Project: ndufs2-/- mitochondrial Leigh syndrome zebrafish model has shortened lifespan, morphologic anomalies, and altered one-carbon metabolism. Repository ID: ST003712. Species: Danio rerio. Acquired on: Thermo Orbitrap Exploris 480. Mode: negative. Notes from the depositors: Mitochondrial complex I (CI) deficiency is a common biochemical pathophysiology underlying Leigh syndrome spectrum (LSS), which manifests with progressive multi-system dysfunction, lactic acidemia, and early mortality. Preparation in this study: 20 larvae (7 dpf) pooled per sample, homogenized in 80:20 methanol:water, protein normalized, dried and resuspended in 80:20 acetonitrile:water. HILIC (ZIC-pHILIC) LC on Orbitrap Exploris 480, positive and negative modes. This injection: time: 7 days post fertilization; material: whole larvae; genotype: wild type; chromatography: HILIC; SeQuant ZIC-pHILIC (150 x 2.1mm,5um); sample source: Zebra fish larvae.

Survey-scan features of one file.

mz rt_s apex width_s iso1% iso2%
168.003 41 6.7e5 13 - -
270.102 41 5.3e5 16 - -
205.959 41 3.4e5 14 - -
330.920 41 3.1e5 13 - -
110.899 41 2.8e5 12 - -
187.966 41 2.5e5 12 - -
232.980 41 2.2e5 10 - -
254.962 41 2.1e5 9 - -
198.955 41 2.1e5 13 - -
294.984 41 2.0e5 12 - -
316.966 41 1.9e5 10 - -
223.925 41 1.9e5 12 - -
221.155 41 1.6e5 13 - -
231.996 41 1.5e5 10 - -
181.010 41 1.4e5 12 - -
247.970 41 1.4e5 12 - -
492.875 41 1.3e5 10 - -
105.020 41 1.2e5 12 - -
185.969 42 8.3e5 13 - -
93.010 42 7.5e5 7 - -
246.058 42 6.8e5 13 - -
189.985 42 4.4e5 12 - -
300.992 42 3.2e5 9 - -
156.991 42 3.1e5 14 - -
174.955 42 2.9e5 10 - -
208.935 42 2.6e5 13 - -
115.040 42 2.6e5 13 - -
201.943 42 2.4e5 12 - -
430.010 42 2.2e5 12 - -
95.980 42 2.2e5 13 - -
248.055 42 2.1e5 12 - -
207.951 42 2.0e5 12 - -
149.906 42 1.7e5 12 - -
158.912 42 1.7e5 13 - -
124.041 42 1.7e5 13 - -
116.072 42 1.3e5 12 - -
130.088 42 1.3e5 13 - -
210.932 42 1.3e5 10 - -
154.948 44 9.7e5 11 - -
253.087 44 6.0e5 11 - -
108.902 44 3.8e5 12 - -
196.065 44 2.9e5 13 - -
116.973 44 2.8e5 13 - -
113.000 44 2.6e5 14 - -
339.098 44 2.6e5 12 - -
248.582 44 2.4e5 12 - -
232.925 44 2.3e5 10 - -
116.026 44 1.8e5 12 - -
294.180 44 1.6e5 14 - -
148.925 44 1.6e5 7 - -
96.922 44 1.5e5 10 - -
131.035 44 1.4e5 13 - -
185.119 44 1.4e5 14 - -
145.051 44 1.4e5 13 - -
540.852 44 1.2e5 10 - -
149.992 45 7.7e5 13 - -
160.936 45 5.2e5 16 - -
173.958 45 4.8e5 11 15 -
124.002 45 4.3e5 19 - -
192.998 45 3.8e5 7 - -
106.987 45 3.0e5 9 - -
129.056 45 2.7e5 14 - -
146.927 45 2.6e5 10 - -
130.958 45 2.6e5 13 - -
216.854 45 2.4e5 14 - -
99.957 45 2.0e5 10 - -
138.020 45 1.9e5 14 - -
112.016 45 1.7e5 12 - -
95.025 45 1.5e5 14 - -
171.067 45 1.5e5 13 - -
116.036 45 1.4e5 13 - -
531.301 46 1.9e6 10 - -
395.274 46 6.8e5 6 - -
88.004 46 3.8e5 14 - -
419.258 46 2.9e5 4 - -
241.073 46 2.6e5 10 - -
237.125 46 2.5e5 14 - -
170.997 46 2.1e5 13 - -
159.030 46 1.8e5 14 - -
111.009 46 1.5e5 14 - -
489.278 48 7.2e5 7 - -
87.009 48 5.2e5 29 - -
118.927 48 3.6e5 16 - -
697.293 49 1.3e6 9 34 -
399.124 49 1.1e6 7 - -
169.099 49 4.6e5 19 - -
481.300 51 2.0e6 14 32 -
473.283 51 2.0e6 7 35 -
260.129 51 1.6e6 11 - -
485.284 51 1.6e6 9 30 -
947.468 51 1.5e6 7 72 -
332.676 51 1.4e6 6 - -
418.300 51 1.4e6 10 - -
963.532 51 1.3e6 9 - -
590.447 51 1.2e6 11 - -
353.216 51 1.1e6 21 - -
793.504 51 9.7e5 10 41 -
572.482 51 9.7e5 11 - -
723.596 51 9.4e5 7 - -
116.935 51 9.1e5 29 - -
326.186 51 8.8e5 29 - -
208.065 51 8.4e5 21 - -
429.196 51 8.1e5 9 - -
321.211 51 8.0e5 17 - -
307.196 51 8.0e5 10 - -
610.506 51 7.9e5 20 - -
962.487 51 7.8e5 7 - -
778.516 51 7.4e5 6 - -
457.227 51 7.1e5 7 - -
403.195 51 7.1e5 9 - -
277.185 51 6.9e5 21 - -
541.321 51 6.6e5 7 - -
631.508 51 6.2e5 26 - -
261.127 51 4.8e5 6 - -
149.995 51 4.4e5 30 - -
821.535 51 3.9e5 7 - -
651.287 51 3.8e5 6 - -
497.295 52 2.0e6 9 - -
407.133 52 1.9e6 13 32 -
818.593 52 1.9e6 7 46 -
337.206 52 1.8e6 13 - -
439.123 52 1.7e6 19 - -
657.511 52 1.6e6 7 49 -
459.328 52 1.5e6 7 - -
397.227 52 1.5e6 14 - -
864.578 52 1.4e6 20 - -
794.548 52 1.4e6 10 - -
381.232 52 1.3e6 7 - -
337.185 52 1.3e6 14 - -
421.227 52 1.2e6 7 - -
355.265 52 1.2e6 16 - -
509.292 52 1.1e6 23 - -
721.503 52 1.1e6 16 - -
421.156 52 1.1e6 13 - -
403.307 52 1.0e6 20 - -
603.477 52 1.0e6 17 46 65
618.478 52 9.7e5 11 - -
761.535 52 9.6e5 4 - -
821.547 52 9.4e5 21 - -
850.561 52 8.9e5 7 - -
695.565 52 8.8e5 6 - -
733.504 52 8.6e5 14 55 -
473.219 52 8.6e5 10 - -
445.354 52 8.4e5 11 - -
101.025 52 8.2e5 52 - -
808.494 52 8.2e5 13 - -
745.504 52 8.2e5 10 - -
875.594 52 7.9e5 10 - -
449.174 52 7.9e5 13 - -
327.244 52 7.4e5 7 - -
919.562 52 6.9e5 14 - -
590.493 52 6.7e5 10 - -
80.975 52 6.6e5 14 - -
523.311 52 6.5e5 9 - -
590.389 52 6.3e5 9 - -
476.923 52 5.6e5 9 - -
313.079 52 5.3e5 6 - -
324.173 52 5.3e5 10 - -
102.010 52 4.1e5 11 - -
126.031 52 4.0e5 19 - -
367.216 52 3.6e5 6 - -
771.520 54 1.6e6 16 - -
720.499 54 1.5e6 10 - -
738.509 54 1.2e6 14 - -
722.514 54 1.2e6 17 - -
840.533 54 1.2e6 31 42 -
788.525 54 1.1e6 10 - -
330.244 54 1.0e6 21 - -
421.310 54 9.3e5 13 - -
428.339 54 8.6e5 23 - -
323.191 54 7.9e5 10 - -
641.573 54 7.7e5 11 - -
483.756 54 7.4e5 14 95 -
257.239 54 5.4e5 24 - -
441.253 54 5.4e5 14 - -
638.538 55 1.1e6 21 - -
456.204 55 6.9e5 17 - -
340.200 55 5.7e5 11 - -
460.764 55 5.6e5 11 - -
611.509 55 3.8e5 16 - -
409.273 55 3.4e5 7 - -
332.175 56 2.0e6 13 - -
128.036 56 1.5e6 59 - -
239.060 56 1.1e6 19 - -
312.169 56 1.1e6 19 - -
324.255 56 8.4e5 23 - -
611.526 56 7.4e5 13 - -
114.934 56 6.4e5 30 - -
162.983 56 5.6e5 13 - -
323.169 58 2.1e6 16 - -
284.247 58 2.1e6 19 - -
748.502 58 1.9e6 14 - -
655.474 58 1.6e6 10 - -
311.164 58 1.6e6 14 - -
226.778 58 1.5e6 11 - -
279.128 58 1.4e6 14 - -
92.838 58 1.4e6 9 - -
559.332 58 1.3e6 14 - -
556.277 58 1.2e6 14 - -
500.314 58 1.2e6 19 - -
510.298 58 1.2e6 7 - -
313.174 58 1.1e6 19 - -
408.222 58 1.1e6 13 - -
736.494 58 1.0e6 21 - -
298.153 58 9.8e5 13 - -
719.488 58 9.8e5 20 - -
81.809 58 9.5e5 16 - -
334.206 58 9.4e5 16 - -
361.260 58 9.1e5 11 - -
393.242 58 8.8e5 23 - -
721.483 58 8.7e5 20 - -
521.259 58 8.5e5 13 - -
495.279 58 8.4e5 27 - -
723.499 58 7.9e5 27 - -
366.211 58 7.7e5 17 - -
799.562 58 7.6e5 9 - -
375.276 58 7.1e5 24 - -
789.528 58 6.9e5 13 - -
246.113 58 6.7e5 16 - -
306.253 58 6.6e5 21 - -
627.522 58 6.2e5 11 - -
498.298 58 6.1e5 20 - -
351.221 58 5.6e5 13 - -
305.216 58 5.1e5 10 - -
605.373 59 2.1e6 16 - -
604.365 59 2.1e6 17 - -
613.542 59 1.9e6 10 34 -
391.298 59 1.7e6 11 - -
344.190 59 1.1e6 16 - -
295.138 59 1.1e6 16 - -
618.378 59 8.8e5 11 94 -
639.558 59 6.5e5 14 - -
872.575 59 5.8e5 11 - -
339.182 59 5.6e5 10 - -
291.201 59 5.3e5 34 - -
641.371 59 5.1e5 10 - -
209.086 61 2.0e6 10 - -
297.244 61 1.3e6 23 - -
914.586 61 1.1e6 14 - -
269.249 61 1.1e6 40 - -
252.096 61 9.1e5 10 - -
621.402 62 2.1e6 19 35 -
603.357 62 2.0e6 11 59 -
281.143 62 2.0e6 11 - -
98.507 62 2.0e6 6 - -
98.171 62 1.9e6 9 - -
906.531 62 1.8e6 19 - -
252.074 62 1.7e6 11 - -
581.875 62 1.6e6 17 - -
101.062 62 1.5e6 14 - -
97.612 62 1.4e6 11 - -
912.559 62 1.3e6 7 - -
764.488 62 1.3e6 16 - -
852.484 62 1.2e6 10 - -
594.376 62 1.2e6 14 - -
307.159 62 1.2e6 14 - -
585.511 62 1.1e6 14 - -
511.305 62 1.1e6 20 - -
419.330 62 1.1e6 11 - -
325.203 62 1.0e6 17 - -
98.395 62 1.0e6 14 - -
895.572 62 1.0e6 14 - -
367.253 62 1.0e6 14 - -
787.534 62 1.0e6 26 - -
326.271 62 1.0e6 24 - -
98.283 62 9.8e5 6 - -
900.570 62 9.1e5 16 - -
758.499 62 9.0e5 26 - -
810.521 62 8.2e5 7 - -
325.218 62 8.0e5 13 - -
791.468 62 7.8e5 16 68 -
656.478 62 7.6e5 17 - -
97.723 62 7.2e5 14 - -
421.273 62 7.0e5 13 - -
540.301 62 6.9e5 13 - -
608.394 62 6.8e5 14 - -
97.947 62 6.7e5 14 - -
101.173 62 6.6e5 16 - -
869.557 62 6.6e5 17 - -
295.265 62 6.6e5 14 - -
873.542 62 6.0e5 7 - -
869.520 64 1.9e6 14 51 -
236.097 64 1.7e6 11 - -
241.218 64 1.4e6 24 - -
424.217 64 1.3e6 16 - -
843.541 64 1.1e6 10 - -
318.175 64 9.2e5 16 - -
309.171 64 8.6e5 32 - -
320.191 64 8.0e5 16 - -
507.275 64 5.9e5 14 - -
508.305 64 5.4e5 19 - -
277.218 64 5.3e5 22 - -
616.365 65 2.0e6 17 97 -
267.233 65 1.8e6 20 - -
283.256 65 1.7e6 6 - -
269.213 65 1.5e6 19 - -
604.867 65 1.4e6 16 - -
630.380 65 1.2e6 13 57 -
239.129 65 8.2e5 24 - -
774.547 65 7.9e5 34 - -
523.274 65 7.9e5 19 - -
525.290 65 7.7e5 20 - -
449.151 65 6.8e5 9 - -
372.185 65 6.4e5 20 - -
627.154 65 6.1e5 17 - -
129.014 65 6.1e5 27 - -
227.202 66 2.0e6 20 - -
780.484 66 1.8e6 23 32 -
872.539 66 1.8e6 14 - -
838.563 66 1.7e6 14 - -
98.507 66 1.6e6 7 - -
98.171 66 1.6e6 6 - -
703.472 66 1.6e6 16 - -
446.259 66 1.5e6 20 - -
839.565 66 1.5e6 11 - -
899.567 66 1.3e6 14 - -
579.357 66 1.2e6 13 69 -
327.192 66 1.2e6 6 - -
92.726 66 1.1e6 21 - -
299.260 66 1.1e6 34 - -
867.541 66 1.1e6 11 - -
93.010 66 1.1e6 49 - -
304.159 66 1.0e6 14 - -
730.504 66 1.0e6 13 - -
306.175 66 9.5e5 11 - -
221.155 66 9.2e5 26 - -
249.081 66 9.2e5 6 - -
328.159 66 8.3e5 20 - -
619.385 66 8.0e5 14 - -
98.283 66 7.3e5 16 - -
280.125 66 6.9e5 14 - -
385.179 66 6.8e5 17 - -
695.467 66 5.7e5 13 - -
342.138 68 2.1e6 13 - -
374.201 68 2.0e6 16 - -
257.240 68 1.5e6 20 - -
290.144 68 1.4e6 13 - -
236.106 68 1.3e6 16 - -
766.504 68 1.2e6 20 - -
527.306 68 1.2e6 27 - -
591.357 68 8.9e5 16 92 -
458.186 68 8.7e5 9 - -
865.581 68 7.4e5 42 - -
326.144 68 7.1e5 10 - -
871.572 68 5.4e5 21 - -
605.874 69 2.0e6 13 - -
376.217 69 6.6e5 17 - -
364.217 69 3.8e5 10 - -
327.241 71 2.1e6 19 - -
365.270 71 1.3e6 30 - -
450.257 71 1.2e6 7 - -
239.093 71 7.3e5 12 - -
297.148 72 9.1e5 12 - -
185.155 72 8.9e5 13 - -
193.091 72 7.8e5 6 - -
362.201 72 5.4e5 10 - -
485.250 74 2.0e6 17 55 -
248.974 74 1.9e6 72 - -
237.081 74 1.9e6 34 - -
484.277 74 1.7e6 30 - -
302.144 74 1.5e6 12 - -
838.563 74 1.4e6 13 - -
370.170 74 1.3e6 13 - -
314.107 74 1.0e6 13 - -
98.507 74 8.1e5 12 - -
300.128 74 7.7e5 16 - -
497.295 74 6.4e5 16 - -
438.196 74 5.9e5 17 - -
464.271 74 5.4e5 17 - -
141.017 74 5.2e5 14 - -
317.126 74 4.4e5 7 - -
276.128 75 1.9e6 12 - -
271.228 75 1.8e6 20 - -
360.185 75 1.2e6 19 - -
515.293 75 1.2e6 14 - -
274.112 75 9.7e5 16 - -
525.254 75 9.6e5 16 - -
135.045 75 7.4e5 6 - -
581.373 75 5.9e5 13 - -
792.547 75 4.2e5 13 - -
442.191 77 1.9e6 19 - -
193.054 77 1.6e6 7 - -
114.936 77 1.3e6 14 - -
368.131 77 1.2e6 14 - -
448.744 77 1.1e6 13 - -
766.541 77 6.2e5 6 - -
732.484 77 5.5e5 6 - -
603.477 77 4.5e5 13 - -
297.137 78 5.5e5 17 - -
344.118 79 1.4e6 13 - -
486.258 79 1.4e6 13 - -
460.242 79 1.4e6 13 - -
450.258 79 1.2e6 13 - -
609.332 79 1.0e6 14 - -
213.150 79 1.0e6 11 - -
187.134 79 1.0e6 11 - -
462.253 79 1.0e6 24 - -
311.187 79 1.0e6 19 - -
552.310 79 8.6e5 14 - -
631.347 79 8.3e5 14 - -
